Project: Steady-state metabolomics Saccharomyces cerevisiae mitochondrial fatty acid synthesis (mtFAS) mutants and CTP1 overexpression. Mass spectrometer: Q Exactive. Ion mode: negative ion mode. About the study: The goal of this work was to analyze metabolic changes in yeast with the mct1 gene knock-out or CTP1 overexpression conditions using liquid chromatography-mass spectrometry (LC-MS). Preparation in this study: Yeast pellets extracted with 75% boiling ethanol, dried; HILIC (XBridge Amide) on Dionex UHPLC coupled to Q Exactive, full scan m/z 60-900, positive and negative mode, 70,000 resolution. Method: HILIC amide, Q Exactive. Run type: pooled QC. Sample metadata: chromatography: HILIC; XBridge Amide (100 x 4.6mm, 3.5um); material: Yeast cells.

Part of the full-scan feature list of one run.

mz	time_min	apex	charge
407.221	6.02	1.8e6	1
134.895	6.03	6.6e6	-
134.865	6.03	4.7e6	-
136.863	6.03	2.2e6	-
136.892	6.03	1.8e6	-
169.834	6.03	1.5e6	-
221.801	6.03	1.4e6	-
167.837	6.03	1.4e6	-
123.902	6.03	2.5e6	-
223.798	6.04	2.0e6	-
98.025	6.06	1.9e6	-
494.253	6.06	7.6e6	-
612.316	6.06	4.4e6	1
496.269	6.06	1.6e6	1
570.277	6.06	1.6e6	-
83.025	6.07	8.1e6	1
117.021	6.07	1.2e6	-
75.009	6.07	1.1e6	-
569.274	6.08	6.9e6	-
495.256	6.08	1.9e6	-
90.010	6.10	4.4e6	-
82.030	6.10	1.6e6	-
82.041	6.10	1.1e6	-
133.051	6.11	4.4e6	-
85.005	6.11	2.5e6	1
98.025	6.11	1.9e6	-
125.036	6.11	1.1e6	-
132.868	6.14	6.5e6	-
134.866	6.14	3.9e6	-
134.895	6.14	3.3e6	-
116.929	6.14	3.1e6	-
123.902	6.14	1.8e6	-
134.048	6.14	1.6e6	-
221.801	6.14	1.2e6	-
163.909	6.14	1.2e6	-
109.041	6.14	6.9e6	-
91.030	6.14	5.0e6	1
83.025	6.14	4.8e6	-
132.057	6.14	4.4e6	-
130.041	6.14	3.7e6	1
120.057	6.14	3.1e6	1
148.052	6.14	3.0e6	-
145.052	6.14	2.8e6	-
118.041	6.14	2.4e6	-
107.037	6.14	2.3e6	-
171.068	6.14	2.3e6	-
131.037	6.14	2.2e6	1
157.052	6.14	2.2e6	-
105.046	6.14	2.2e6	-
116.026	6.14	1.7e6	-
159.068	6.14	1.6e6	-
150.068	6.14	1.5e6	-
123.057	6.14	1.5e6	-
144.057	6.14	1.4e6	-
110.036	6.14	1.3e6	-
121.052	6.14	1.3e6	-
162.068	6.14	1.2e6	-
160.052	6.14	1.2e6	-
147.068	6.14	1.2e6	-
82.041	6.14	1.2e6	-
85.005	6.15	1.9e6	-
136.863	6.15	2.4e6	-
223.798	6.15	2.3e6	-
221.801	6.15	1.6e6	-
225.796	6.15	1.2e6	-
93.010	6.16	2.4e6	-
120.057	6.18	1.9e6	-
157.052	6.18	1.3e6	-
171.068	6.18	1.2e6	1
109.041	6.20	3.6e6	-
83.025	6.20	2.7e6	1
132.057	6.20	1.8e6	-
145.052	6.20	1.3e6	-
98.025	6.20	1.3e6	-
90.010	6.21	2.1e6	-
487.195	6.22	1.3e6	1
109.041	6.25	3.7e6	-
83.025	6.25	3.0e6	1
91.030	6.25	2.5e6	1
132.057	6.25	1.9e6	1
122.036	6.25	1.6e6	-
124.052	6.25	1.5e6	1
148.052	6.25	1.4e6	1
92.026	6.25	1.2e6	-
145.052	6.25	1.2e6	-
98.025	6.25	1.2e6	-
136.052	6.25	1.1e6	1
111.020	6.29	5.5e6	1
132.868	6.29	4.0e6	-
133.051	6.29	1.9e6	-
83.025	6.29	1.5e6	-
134.895	6.29	2.6e6	-
106.042	6.32	8.0e6	1
83.025	6.32	2.0e6	-
85.005	6.33	1.7e6	-
134.895	6.36	7.0e6	-
85.004	6.36	2.1e6	-
133.051	6.36	1.4e6	1
109.041	6.36	3.0e6	-
83.025	6.36	1.8e6	-
98.025	6.36	1.3e6	-
91.030	6.37	1.7e6	-
132.057	6.37	1.3e6	1
148.052	6.37	1.2e6	-
333.009	6.37	4.4e6	1
254.935	6.37	2.4e6	-
136.892	6.37	2.1e6	-
123.902	6.37	1.5e6	-
134.865	6.37	1.5e6	-
223.798	6.37	1.4e6	-
93.010	6.39	1.5e6	-
106.041	6.39	8.0e6	-
109.041	6.39	2.9e6	1
83.025	6.39	2.8e6	1
91.030	6.39	1.8e6	-
98.025	6.39	1.5e6	-
122.036	6.39	1.3e6	-
75.009	6.39	1.1e6	-
132.868	6.40	3.1e6	-
133.051	6.40	1.8e6	-
223.798	6.40	1.3e6	-
134.895	6.41	7.5e6	-
136.892	6.41	2.2e6	-
85.005	6.41	1.6e6	-
93.010	6.42	1.6e6	-
106.041	6.43	5.2e6	-
267.073	6.43	5.1e6	1
130.041	6.43	1.2e6	-
109.041	6.44	1.5e6	-
116.929	6.44	1.4e6	-
109.041	6.47	2.5e6	-
83.025	6.47	2.0e6	-
98.025	6.47	1.2e6	-
134.895	6.48	4.8e6	-
132.868	6.48	2.9e6	-
133.051	6.48	1.9e6	1
134.865	6.48	1.4e6	-
123.902	6.48	1.2e6	-
155.010	6.50	5.5e6	-
132.868	6.50	1.9e6	-
85.005	6.51	1.6e6	-
155.010	6.52	5.6e6	-
134.895	6.52	3.1e6	-
132.868	6.52	2.5e6	-
116.929	6.52	2.4e6	-
134.866	6.52	1.4e6	-
123.902	6.52	1.1e6	-
98.025	6.53	1.3e6	-
109.041	6.53	3.9e6	1
83.025	6.53	2.8e6	1
91.030	6.53	2.2e6	-
132.057	6.53	1.8e6	1
130.041	6.53	1.8e6	1
134.036	6.53	1.5e6	1
148.052	6.53	1.5e6	1
122.036	6.53	1.4e6	1
90.010	6.53	1.3e6	-
145.052	6.53	1.3e6	-
124.052	6.53	1.2e6	-
120.057	6.53	1.2e6	-
136.052	6.53	1.1e6	1
92.026	6.53	1.1e6	-
85.004	6.54	2.1e6	-
111.020	6.55	8.3e6	-
134.895	6.55	3.3e6	-
132.868	6.55	3.0e6	-
133.051	6.55	1.8e6	-
123.902	6.55	1.3e6	-
117.020	6.58	2.0e6	-
134.895	6.60	3.0e6	-
132.868	6.60	2.7e6	-
134.865	6.60	1.4e6	-
111.020	6.60	4.3e6	-
116.929	6.62	1.3e6	-
111.020	6.63	3.3e6	-
109.041	6.63	2.4e6	-
134.895	6.63	2.1e6	-
155.010	6.63	1.7e6	-
116.929	6.65	2.5e6	-
132.868	6.65	2.0e6	-
132.057	6.65	1.4e6	1
130.041	6.65	1.3e6	-
134.866	6.65	1.2e6	-
83.025	6.65	2.0e6	-
91.030	6.65	1.5e6	-
122.036	6.65	1.2e6	1
117.020	6.65	1.5e6	-
75.009	6.65	1.4e6	-
106.041	6.69	6.7e6	1
109.041	6.69	2.4e6	-
83.025	6.69	1.8e6	-
98.025	6.69	1.2e6	-
188.093	6.70	7.7e6	1
318.029	6.70	1.6e6	1
88.041	6.70	1.2e6	-
111.020	6.73	3.5e6	-
123.902	6.73	2.8e6	-
160.062	6.73	2.0e6	-
155.010	6.73	1.7e6	1
133.051	6.73	1.2e6	-
106.041	6.74	8.6e6	1
109.041	6.74	3.1e6	-
83.025	6.74	2.1e6	-
91.030	6.74	1.6e6	-
132.057	6.74	1.2e6	-
219.078	6.74	1.5e6	1
123.902	6.75	6.1e6	-
134.866	6.75	5.7e6	-
134.895	6.75	4.8e6	-
223.798	6.75	3.3e6	-
136.863	6.75	2.5e6	-
125.901	6.75	2.1e6	-
225.796	6.75	1.8e6	-
136.892	6.75	1.4e6	-
214.833	6.75	1.1e6	-
116.051	6.76	2.8e6	-
424.081	6.76	1.3e6	-
431.075	6.76	1.1e6	-
83.025	6.77	1.8e6	-
123.902	6.78	7.3e6	-
160.062	6.78	6.4e6	1
111.020	6.78	3.9e6	1
136.863	6.78	3.3e6	-
134.895	6.78	3.1e6	-
125.900	6.78	2.6e6	-
221.801	6.78	2.4e6	-
172.062	6.78	1.8e6	-
74.025	6.78	1.8e6	-
133.051	6.78	1.5e6	-
116.036	6.78	1.4e6	-
139.897	6.78	1.2e6	-
115.921	6.78	1.2e6	-
163.909	6.78	1.1e6	-
123.902	6.80	5.3e6	-
134.866	6.80	4.7e6	-
125.901	6.80	1.8e6	-
85.005	6.80	1.7e6	-
109.041	6.80	3.6e6	-
83.025	6.80	2.2e6	-
98.025	6.80	1.3e6	-
91.030	6.81	2.0e6	-
122.036	6.81	1.4e6	-
145.052	6.81	1.2e6	-
124.052	6.81	1.1e6	-
111.020	6.83	1.8e6	-
83.025	6.83	4.2e6	-
98.025	6.83	2.2e6	-
75.009	6.83	2.0e6	-
117.020	6.83	2.0e6	-
219.078	6.83	1.6e6	-
114.937	6.83	1.5e6	-
131.037	6.83	1.4e6	-
121.041	6.83	1.4e6	-
116.036	6.83	1.4e6	-
90.010	6.84	2.1e6	-
180.067	6.84	1.4e6	-
120.021	6.84	1.3e6	-
101.000	6.84	1.3e6	-
146.083	6.84	1.2e6	-
108.021	6.84	1.2e6	-
95.025	6.84	1.5e6	-
109.041	6.85	6.3e6	-
125.901	6.85	5.3e6	-
116.929	6.85	4.7e6	-
188.093	6.85	4.3e6	-
91.030	6.85	3.4e6	-
114.937	6.85	3.3e6	-
214.833	6.85	3.2e6	-
132.057	6.85	2.7e6	-
148.052	6.85	2.6e6	1
127.898	6.85	2.6e6	-
212.835	6.85	2.6e6	-
194.974	6.85	2.4e6	-
134.036	6.85	2.1e6	-
122.036	6.85	2.0e6	-
120.057	6.85	2.0e6	-
130.932	6.85	1.9e6	-
134.895	6.85	1.8e6	-
118.041	6.85	1.8e6	-
171.068	6.85	1.7e6	-
145.052	6.85	1.6e6	-
136.052	6.85	1.6e6	-
105.046	6.85	1.6e6	-
142.051	6.85	1.5e6	-
107.026	6.85	1.5e6	-
92.026	6.85	1.5e6	-
107.037	6.85	1.4e6	-
157.052	6.85	1.4e6	-
116.026	6.85	1.4e6	-
82.030	6.85	1.3e6	-
163.063	6.85	1.2e6	-
159.068	6.85	1.2e6	-
150.068	6.85	1.2e6	-
119.025	6.85	1.2e6	-
175.063	6.85	1.2e6	-
227.794	6.85	1.1e6	-
116.935	6.85	1.1e6	-
99.020	6.85	1.1e6	-
158.083	6.86	4.9e6	1
235.015	6.86	3.7e6	1
146.926	6.86	3.0e6	-
116.051	6.86	2.7e6	1
83.025	6.86	2.7e6	-
219.020	6.86	2.1e6	-
159.093	6.86	1.6e6	-
246.028	6.86	1.5e6	-
194.025	6.86	1.4e6	-
397.091	6.86	1.4e6	-
148.925	6.86	1.4e6	-
225.007	6.86	1.3e6	-
268.999	6.86	1.2e6	-
308.010	6.86	1.1e6	-
134.865	6.86	8.2e6	-
223.798	6.86	5.8e6	-
221.801	6.86	4.2e6	-
136.863	6.86	3.9e6	-
125.901	6.86	3.4e6	-
225.796	6.86	3.2e6	-
368.101	6.86	2.3e6	-
363.107	6.86	2.2e6	-
317.102	6.86	1.7e6	-
163.909	6.86	1.7e6	-
139.897	6.86	1.7e6	-
377.123	6.86	1.6e6	-
212.835	6.86	1.6e6	-
390.097	6.86	1.5e6	1
402.086	6.86	1.4e6	1
127.898	6.86	1.4e6	-
453.191	6.87	2.9e6	1
487.175	6.87	2.6e6	-
526.186	6.87	2.0e6	1
323.104	6.87	1.8e6	-
448.196	6.87	1.3e6	1
560.170	6.87	1.2e6	1
98.025	6.88	1.7e6	-
122.036	6.88	1.3e6	-
109.041	6.90	2.5e6	-
134.895	6.90	1.2e6	-
106.041	6.90	6.6e6	-
91.030	6.90	1.4e6	-
130.084	6.91	2.5e6	-
98.025	6.91	1.3e6	-
114.020	6.92	2.8e6	1
111.020	6.92	1.4e6	-
223.798	6.92	6.7e6	-
221.801	6.92	5.0e6	-
132.868	6.92	3.9e6	-
194.951	6.92	3.6e6	-
147.045	6.92	3.5e6	1
225.796	6.92	3.4e6	-
254.924	6.92	3.1e6	1
123.902	6.92	2.9e6	-
363.107	6.92	2.6e6	-
257.950	6.92	2.4e6	1
239.948	6.92	2.2e6	-
134.865	6.92	2.1e6	-
214.833	6.92	1.6e6	-
526.186	6.92	1.4e6	1
134.895	6.92	1.3e6	-
397.981	6.92	1.3e6	-
254.956	6.92	1.3e6	-
360.107	6.92	1.3e6	1
212.835	6.92	1.3e6	-
125.901	6.92	1.2e6	-
337.040	6.93	4.7e6	-
315.058	6.93	2.1e6	1
130.083	6.93	2.0e6	-
238.940	6.94	7.3e6	-
453.191	6.94	4.1e6	1
349.034	6.94	2.6e6	1
323.104	6.94	2.3e6	1
237.013	6.94	1.9e6	-
344.040	6.94	1.8e6	-
376.980	6.94	1.8e6	-
377.123	6.94	1.8e6	-
317.102	6.94	1.7e6	-
246.028	6.94	1.6e6	-
353.014	6.94	1.4e6	-
487.175	6.94	1.4e6	-
448.196	6.94	1.3e6	1
365.102	6.94	1.2e6	-
308.051	6.95	1.1e6	-
106.041	6.96	6.9e6	1
114.020	6.96	4.0e6	-
109.041	6.96	2.5e6	-
91.030	6.96	1.4e6	-
96.009	6.96	1.2e6	-
83.025	6.96	2.3e6	-
90.010	6.96	1.7e6	-
98.025	6.96	1.3e6	-
122.036	6.96	1.2e6	-
134.036	6.96	1.1e6	-
111.020	6.97	3.0e6	-
128.031	6.97	1.8e6	-
235.015	6.98	5.5e6	-
315.050	6.98	4.7e6	1
323.104	6.98	3.2e6	-
349.034	6.98	2.9e6	1
248.078	6.98	2.5e6	-
382.117	6.98	2.3e6	-
